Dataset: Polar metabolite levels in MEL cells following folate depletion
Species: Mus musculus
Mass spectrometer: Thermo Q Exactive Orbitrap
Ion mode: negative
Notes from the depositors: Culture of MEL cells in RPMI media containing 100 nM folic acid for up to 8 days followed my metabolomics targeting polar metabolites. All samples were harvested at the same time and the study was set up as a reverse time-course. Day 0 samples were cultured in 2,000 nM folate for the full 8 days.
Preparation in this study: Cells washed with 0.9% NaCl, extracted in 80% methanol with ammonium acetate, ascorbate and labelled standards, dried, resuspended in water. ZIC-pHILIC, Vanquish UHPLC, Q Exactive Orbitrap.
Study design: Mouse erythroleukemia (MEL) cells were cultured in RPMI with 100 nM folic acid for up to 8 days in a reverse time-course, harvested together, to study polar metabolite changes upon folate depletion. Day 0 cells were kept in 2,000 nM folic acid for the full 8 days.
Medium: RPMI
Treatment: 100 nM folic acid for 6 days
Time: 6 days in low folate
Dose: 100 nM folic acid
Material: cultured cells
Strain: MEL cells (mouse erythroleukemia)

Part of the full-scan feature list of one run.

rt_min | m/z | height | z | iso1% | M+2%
9.11 | 380.048 | 2.1e5 | - | - | -
9.11 | 394.081 | 1.9e5 | - | - | -
9.11 | 149.046 | 1.8e5 | - | - | -
9.11 | 144.976 | 1.6e5 | - | - | -
9.11 | 116.072 | 1.4e5 | - | - | -
9.11 | 346.562 | 1.3e5 | - | - | -
9.11 | 396.085 | 1.2e5 | - | - | -
9.11 | 248.024 | 9.6e4 | - | - | -
9.11 | 116.973 | 8.5e4 | - | - | -
9.11 | 371.085 | 8.2e4 | - | - | -
9.11 | 156.944 | 4.6e4 | - | - | -
9.14 | 378.074 | 4.2e5 | - | - | -
9.14 | 131.035 | 3.2e5 | - | - | -
9.14 | 694.133 | 3.2e5 | 1 | 32 | -
9.14 | 321.047 | 2.9e5 | - | - | -
9.14 | 337.042 | 2.8e5 | - | - | -
9.14 | 127.999 | 2.4e5 | - | - | -
9.14 | 374.115 | 2.3e5 | - | - | -
9.14 | 141.017 | 2.0e5 | - | - | -
9.14 | 365.054 | 1.6e5 | - | - | -
9.14 | 194.991 | 1.2e5 | - | - | -
9.14 | 153.017 | 1.2e5 | - | - | -
9.14 | 406.045 | 1.1e5 | - | - | -
9.14 | 390.983 | 9.7e4 | - | - | -
9.14 | 173.046 | 7.8e4 | - | - | -
9.14 | 242.008 | 7.0e4 | - | - | -
9.14 | 269.249 | 6.1e4 | - | - | -
9.14 | 319.031 | 5.8e4 | - | - | -
9.14 | 156.968 | 5.6e4 | - | - | -
9.14 | 215.115 | 5.6e4 | - | - | -
9.14 | 152.036 | 4.8e4 | - | - | -
9.14 | 127.040 | 4.8e4 | - | - | -
9.18 | 143.035 | 4.8e5 | - | - | -
9.18 | 347.027 | 4.5e5 | - | - | -
9.18 | 166.055 | 4.3e5 | - | - | -
9.18 | 318.078 | 3.9e5 | - | - | -
9.18 | 408.061 | 2.5e5 | - | - | -
9.18 | 172.958 | 2.2e5 | - | - | -
9.18 | 157.124 | 1.8e5 | - | - | -
9.18 | 390.037 | 1.6e5 | - | - | -
9.18 | 398.059 | 1.3e5 | - | - | -
9.18 | 359.121 | 1.3e5 | - | - | -
9.18 | 152.981 | 1.2e5 | - | - | -
9.18 | 125.025 | 1.2e5 | - | - | -
9.18 | 313.005 | 1.1e5 | - | - | -
9.18 | 115.040 | 9.9e4 | - | - | -
9.18 | 208.047 | 8.9e4 | - | - | -
9.18 | 114.028 | 8.2e4 | - | - | -
9.18 | 171.067 | 7.7e4 | - | - | -
9.18 | 217.017 | 7.3e4 | - | - | -
9.18 | 407.064 | 7.2e4 | - | - | -
9.18 | 326.189 | 5.6e4 | - | - | -
9.18 | 91.022 | 4.8e4 | - | - | -
9.22 | 96.978 | 2.6e5 | - | - | -
9.22 | 409.044 | 2.5e5 | - | - | -
9.22 | 135.971 | 2.0e5 | - | - | -
9.22 | 116.960 | 1.9e5 | - | - | -
9.22 | 486.057 | 1.6e5 | - | - | -
9.22 | 88.988 | 1.1e5 | - | - | -
9.22 | 122.968 | 9.1e4 | - | - | -
9.22 | 94.993 | 8.7e4 | - | - | -
9.22 | 88.012 | 6.6e4 | - | - | -
9.22 | 168.082 | 6.5e4 | - | - | -
9.22 | 164.057 | 5.8e4 | - | - | -
9.22 | 514.109 | 3.5e4 | - | - | -
9.26 | 363.075 | 4.3e5 | - | - | -
9.26 | 698.084 | 4.3e5 | - | - | -
9.26 | 390.050 | 3.6e5 | - | - | -
9.26 | 319.079 | 3.6e5 | - | - | -
9.26 | 145.056 | 3.5e5 | - | - | -
9.26 | 73.570 | 3.2e5 | - | - | -
9.26 | 298.037 | 3.2e5 | - | - | -
9.26 | 854.137 | 2.5e5 | - | - | -
9.26 | 73.568 | 2.3e5 | - | - | -
9.26 | 203.021 | 2.0e5 | - | - | -
9.26 | 125.900 | 1.8e5 | - | - | -
9.26 | 700.082 | 1.5e5 | - | - | -
9.26 | 102.056 | 9.9e4 | - | - | -
9.26 | 127.898 | 9.4e4 | - | - | -
9.30 | 146.059 | 4.6e5 | - | - | -
9.30 | 218.067 | 4.2e5 | - | - | -
9.30 | 337.090 | 4.1e5 | - | - | -
9.30 | 95.980 | 3.8e5 | - | - | -
9.39 | 519.097 | 1.2e5 | - | - | -
9.54 | 505.081 | 4.3e4 | - | - | -
9.62 | 501.218 | 4.5e4 | 1 | 34 | -
9.62 | 515.233 | 3.4e4 | - | - | -
9.65 | 506.054 | 5.1e4 | 1 | 15 | -
9.73 | 507.097 | 3.2e4 | - | - | -
9.82 | 345.065 | 4.7e5 | - | - | -
9.82 | 134.048 | 4.4e5 | - | - | -
9.82 | 119.035 | 3.4e5 | - | - | -
9.82 | 108.043 | 2.5e5 | - | - | -
9.86 | 688.215 | 3.6e5 | - | - | -
9.86 | 186.026 | 3.5e5 | - | - | -
9.88 | 514.113 | 2.5e4 | - | - | -
9.88 | 511.126 | 2.3e4 | - | - | -
9.90 | 331.047 | 4.8e5 | - | - | -
9.90 | 121.030 | 2.5e5 | - | - | -
9.94 | 130.088 | 3.0e5 | - | - | -
